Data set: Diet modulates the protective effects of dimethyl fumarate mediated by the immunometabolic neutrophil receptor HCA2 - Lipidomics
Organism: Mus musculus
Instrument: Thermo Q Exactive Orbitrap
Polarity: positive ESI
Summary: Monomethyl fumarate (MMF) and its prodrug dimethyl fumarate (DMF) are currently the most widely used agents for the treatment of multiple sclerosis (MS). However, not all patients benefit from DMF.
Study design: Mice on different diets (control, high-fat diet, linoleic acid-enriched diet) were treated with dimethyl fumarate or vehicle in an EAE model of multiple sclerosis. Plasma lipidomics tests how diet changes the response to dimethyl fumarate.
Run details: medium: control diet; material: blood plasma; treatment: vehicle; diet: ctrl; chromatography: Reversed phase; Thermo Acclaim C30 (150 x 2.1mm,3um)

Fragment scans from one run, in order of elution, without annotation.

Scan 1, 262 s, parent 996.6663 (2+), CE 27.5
strong (>30%): 309.280 323.260
medium (5-30%): 177.112 215.639 221.395 295.229 310.283 321.241 325.561 339.256 355.250 458.906 543.928 615.839 617.814 1736.450
weak (<5%): 144.107

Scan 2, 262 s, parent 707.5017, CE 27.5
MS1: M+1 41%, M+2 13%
strong (>30%): 707.509
medium (5-30%): 89.060 91.950 409.256
weak (<5%): 91.956 133.087 184.074 492.314

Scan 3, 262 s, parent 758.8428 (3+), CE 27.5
strong (>30%): 184.074 309.280
medium (5-30%): 177.112 210.061 226.002 238.331 263.606 279.230 308.370 310.282 323.257 325.580 530.087 814.365

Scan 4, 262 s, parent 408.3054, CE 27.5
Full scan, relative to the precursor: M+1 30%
strong (>30%): 81.019 91.953 94.027 250.179 300.316 372.748
medium (5-30%): 145.168

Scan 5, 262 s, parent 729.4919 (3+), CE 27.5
strong (>30%): 309.281 1330.003
medium (5-30%): 170.422 177.113 184.074 213.270 293.413 323.260 518.278

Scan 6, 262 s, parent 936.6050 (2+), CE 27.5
strong (>30%): 133.086 309.279
medium (5-30%): 140.272 142.366 151.057 155.071 157.286 159.469 177.113 194.341 220.074 269.323 310.281 507.672 507.768 713.256 1492.809

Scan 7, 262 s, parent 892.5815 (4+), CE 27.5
strong (>30%): 309.280
medium (5-30%): 283.176 307.265 310.284 553.665 794.684 935.990 936.190 979.341 1028.654 1221.157 3439.906

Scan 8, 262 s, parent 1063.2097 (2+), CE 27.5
strong (>30%): 309.280 323.260
medium (5-30%): 146.261 177.112 204.858 265.621 366.165

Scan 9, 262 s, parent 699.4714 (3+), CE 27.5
strong (>30%): 167.574 170.278 177.112 286.647 309.280 339.329 493.776 1182.012

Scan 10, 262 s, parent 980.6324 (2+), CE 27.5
strong (>30%): 309.280
medium (5-30%): 144.088 168.467 174.162 177.112 210.388 294.805 310.285 352.039 475.555 611.225 648.237 1843.199

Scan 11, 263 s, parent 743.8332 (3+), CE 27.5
strong (>30%): 309.281 339.326 2139.239
medium (5-30%): 176.215 177.113 256.934 259.347 295.229 303.732 323.258 947.212

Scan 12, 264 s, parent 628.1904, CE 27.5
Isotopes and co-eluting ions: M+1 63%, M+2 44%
strong (>30%): 91.951 104.107 501.296
medium (5-30%): 69.959 137.127 163.118 258.298 321.777 374.107 455.279 469.156 492.688 560.370 614.607

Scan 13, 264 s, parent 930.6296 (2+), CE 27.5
strong (>30%): 133.086 309.279
medium (5-30%): 137.060 149.133 177.112 298.352 310.283 321.244 323.260 331.175 339.254 341.705 357.006 358.295 608.054 721.368 1103.082
weak (<5%): 199.101

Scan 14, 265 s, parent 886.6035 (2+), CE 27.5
strong (>30%): 133.086 309.279
medium (5-30%): 177.112 239.281 248.741 310.284 321.245 323.260 328.486 342.866 367.119 368.231 374.143 375.383 534.910 545.788 978.301 1296.497

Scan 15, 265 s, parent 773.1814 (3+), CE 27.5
strong (>30%): 309.281
medium (5-30%): 164.849 177.112 184.074 303.194 310.284 323.261 339.327 684.976 733.742 756.657 1732.984

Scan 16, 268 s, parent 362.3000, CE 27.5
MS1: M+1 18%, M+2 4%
strong (>30%): 362.304
weak (<5%): 68.935 91.953 315.358

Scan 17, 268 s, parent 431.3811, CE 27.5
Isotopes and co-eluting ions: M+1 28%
strong (>30%): 91.949 91.954 149.179 382.407 394.156

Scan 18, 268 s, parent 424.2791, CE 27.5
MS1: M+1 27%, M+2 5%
strong (>30%): 58.066 91.951 96.993 358.443
medium (5-30%): 69.958 87.042 131.126 359.735

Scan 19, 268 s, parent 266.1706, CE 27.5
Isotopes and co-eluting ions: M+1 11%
strong (>30%): 266.174
medium (5-30%): 91.950
weak (<5%): 73.062 220.168

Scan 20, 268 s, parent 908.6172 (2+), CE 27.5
strong (>30%): 133.086 309.280
medium (5-30%): 135.118 137.060 155.070 177.113 226.616 251.774 310.284 321.245 323.260 339.326 371.117 382.904 519.177 1235.871 1274.816 1439.563

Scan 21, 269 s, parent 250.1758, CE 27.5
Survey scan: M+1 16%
strong (>30%): 250.178
weak (<5%): 91.951 121.093

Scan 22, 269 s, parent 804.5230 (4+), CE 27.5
strong (>30%): 309.279
medium (5-30%): 287.152 293.842 305.656 307.266 310.285 367.248 486.414 1243.710 2141.857 2593.248

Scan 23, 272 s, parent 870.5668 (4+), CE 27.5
strong (>30%): 309.279
medium (5-30%): 239.149 307.264 310.284 324.000 327.199 363.886 443.890 501.270 826.216 1537.179 2159.321 2862.942

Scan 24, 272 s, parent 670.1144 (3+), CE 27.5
strong (>30%): 339.326 555.390 929.895 1523.088
medium (5-30%): 295.687 299.041 366.420 386.519 520.781 1047.625

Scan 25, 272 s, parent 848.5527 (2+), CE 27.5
strong (>30%): 133.086 309.280
medium (5-30%): 131.070 155.070 155.572 161.084 175.097 177.113 199.096 215.660 281.249 283.262 307.264 307.410 315.044 388.875 486.184 634.239

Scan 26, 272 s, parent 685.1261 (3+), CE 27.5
strong (>30%): 309.279 339.327 340.329 549.307 570.410 1206.258 1229.582 1590.471
medium (5-30%): 173.740 203.274 219.994 224.215 270.130 387.037 541.142 726.897 895.227 1217.891

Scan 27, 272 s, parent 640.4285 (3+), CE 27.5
strong (>30%): 133.086 157.340 160.643 167.872 339.325 437.867 1177.626

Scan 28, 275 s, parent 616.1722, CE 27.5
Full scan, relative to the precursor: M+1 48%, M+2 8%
strong (>30%): 91.953 337.237 548.301 616.175
medium (5-30%): 60.922 104.019 124.091 338.241 368.281 557.166

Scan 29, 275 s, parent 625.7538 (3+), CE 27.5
strong (>30%): 196.561 317.564 327.823 442.827 605.636

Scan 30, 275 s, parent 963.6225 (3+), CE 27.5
strong (>30%): 309.280
medium (5-30%): 243.849 251.400 310.283 372.007 435.693 504.234 507.703 551.588 1045.645 1378.438

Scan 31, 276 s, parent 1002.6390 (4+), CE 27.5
strong (>30%): 309.280
medium (5-30%): 305.867 310.285 372.194 986.943 1668.660 3377.156

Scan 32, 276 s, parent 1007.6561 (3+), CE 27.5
strong (>30%): 307.265 309.279 507.847
medium (5-30%): 209.164 210.061 235.706 243.724 270.543 325.937 386.101 540.182 656.769 854.615 978.804 3021.998

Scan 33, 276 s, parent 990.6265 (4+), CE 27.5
strong (>30%): 309.279
medium (5-30%): 381.950 651.016 840.053 1429.835 3495.850

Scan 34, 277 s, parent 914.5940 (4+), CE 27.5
strong (>30%): 309.280
medium (5-30%): 307.263 308.688 310.282 311.295 324.947 325.634 354.316 507.841 543.750 609.224 795.662 1657.871 1918.573 1940.992 3103.818

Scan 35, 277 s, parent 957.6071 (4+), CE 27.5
strong (>30%): 309.279
medium (5-30%): 270.323 307.265 310.281 350.206 427.312 480.659 872.482 1020.701 2626.797 3064.686 3262.375

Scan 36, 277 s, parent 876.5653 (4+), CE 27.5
strong (>30%): 307.265 309.279
medium (5-30%): 241.778 268.993 283.174 310.282 361.102 414.315 494.683 507.820 716.744 1452.353

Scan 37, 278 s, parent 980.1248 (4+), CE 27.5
strong (>30%): 309.280
medium (5-30%): 283.178 283.264 307.264 310.284 643.376 1735.295 2943.621

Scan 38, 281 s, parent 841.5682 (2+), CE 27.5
strong (>30%): 133.086 309.280 339.327
medium (5-30%): 137.060 177.113 184.074 224.652 233.648 253.123 283.265 307.266 310.282 590.063 605.211 860.368 941.047 1191.329 1538.132

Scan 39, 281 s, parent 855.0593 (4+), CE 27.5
strong (>30%): 309.280
medium (5-30%): 239.149 248.428 307.266 310.284 339.326 351.289 371.236 629.037 1077.557 1127.682 1142.638 1924.775 2394.750 2405.012

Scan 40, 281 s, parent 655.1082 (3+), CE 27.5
strong (>30%): 339.328 399.993 588.250 776.518 1389.525
medium (5-30%): 205.811 220.145 234.531

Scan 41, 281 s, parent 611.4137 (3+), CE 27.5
strong (>30%): 361.234
medium (5-30%): 160.916 209.313 228.573 360.766 444.878 493.841 685.660

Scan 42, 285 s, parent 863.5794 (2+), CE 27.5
strong (>30%): 133.086 309.279 339.326
medium (5-30%): 131.071 134.090 177.113 184.074 310.283 338.167 339.359 340.331 549.362 676.524 770.004 1375.219
weak (<5%): 137.059 168.496 249.932

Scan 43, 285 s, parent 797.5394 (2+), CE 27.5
strong (>30%): 133.086 309.279 339.326 797.541
medium (5-30%): 111.044 113.060 134.495 141.176 173.655 177.112 184.074 283.265 310.284 419.226 530.173 547.059 707.514 814.378

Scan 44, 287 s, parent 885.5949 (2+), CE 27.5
strong (>30%): 133.086 309.279 339.328
medium (5-30%): 131.070 175.097 177.112 204.419 227.463 240.574 243.122 307.262 310.283 431.785 441.844 790.360
weak (<5%): 124.566 137.059 155.069

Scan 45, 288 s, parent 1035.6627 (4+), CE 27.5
strong (>30%): 309.279
medium (5-30%): 307.003 307.264 310.283 342.539 390.065 502.026 507.806 729.330 732.212 2571.587 3429.108

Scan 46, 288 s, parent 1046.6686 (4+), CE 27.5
strong (>30%): 309.279
medium (5-30%): 310.283 725.274 1011.992 1376.684 3883.593

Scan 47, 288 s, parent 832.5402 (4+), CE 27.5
strong (>30%): 309.279
medium (5-30%): 274.137 283.264 307.266 310.283 330.331 457.800 772.501

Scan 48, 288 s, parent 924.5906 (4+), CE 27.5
strong (>30%): 309.280
medium (5-30%): 283.264 307.263 310.285 321.247 431.028 608.966 1375.381 1553.720

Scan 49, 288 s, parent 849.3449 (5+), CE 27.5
strong (>30%): 309.279
medium (5-30%): 307.265 309.314 310.284 381.532 847.544 1019.817 1074.475
weak (<5%): 312.440

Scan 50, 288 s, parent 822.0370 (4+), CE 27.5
strong (>30%): 309.280
medium (5-30%): 242.322 307.264 310.284 452.896 1586.576 1952.492

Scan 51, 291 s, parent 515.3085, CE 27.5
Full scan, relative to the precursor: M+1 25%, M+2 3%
strong (>30%): 91.951 146.982 515.314
medium (5-30%): 62.061

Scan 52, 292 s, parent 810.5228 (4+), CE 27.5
strong (>30%): 309.280 627.461 751.455
medium (5-30%): 307.264 310.284 381.601 507.781 810.521 1508.378 2329.867 2556.165 2980.946
weak (<5%): 240.177

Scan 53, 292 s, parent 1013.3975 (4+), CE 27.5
strong (>30%): 309.280
medium (5-30%): 307.262 310.285 344.121 393.820 1123.814 1556.664

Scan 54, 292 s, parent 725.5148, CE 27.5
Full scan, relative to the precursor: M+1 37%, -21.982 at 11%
strong (>30%): 89.060 725.521
medium (5-30%): 87.044 91.952 133.087 156.030 243.930 309.280 441.248

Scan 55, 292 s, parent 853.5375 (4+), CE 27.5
strong (>30%): 309.279
medium (5-30%): 283.263 307.268 309.311 310.285 312.253 349.145 356.301 495.905 507.934 538.307

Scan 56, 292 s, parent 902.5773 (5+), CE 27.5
strong (>30%): 309.280
medium (5-30%): 310.284 389.843 603.542 659.863 661.881 1577.323 1670.749

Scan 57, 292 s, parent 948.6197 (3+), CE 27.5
strong (>30%): 309.279
medium (5-30%): 259.171 283.264 307.263 310.283 535.580 711.091 771.862 1241.736 1368.548 1636.756 2703.293

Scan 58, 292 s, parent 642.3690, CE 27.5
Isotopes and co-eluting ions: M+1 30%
strong (>30%): 91.950 104.107 507.398 515.311 535.045 574.385
medium (5-30%): 88.124 99.995 141.890 190.984 278.303 298.353 300.040 507.483 552.527

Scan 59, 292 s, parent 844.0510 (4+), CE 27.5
strong (>30%): 309.280
medium (5-30%): 254.925 307.264 310.284 371.233 397.414 1024.789 2475.850 3195.057

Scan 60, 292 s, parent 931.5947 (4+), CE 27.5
strong (>30%): 309.280
medium (5-30%): 283.264 287.703 307.265 310.283 312.572 494.665 551.813 573.365 620.243 704.307 1066.306
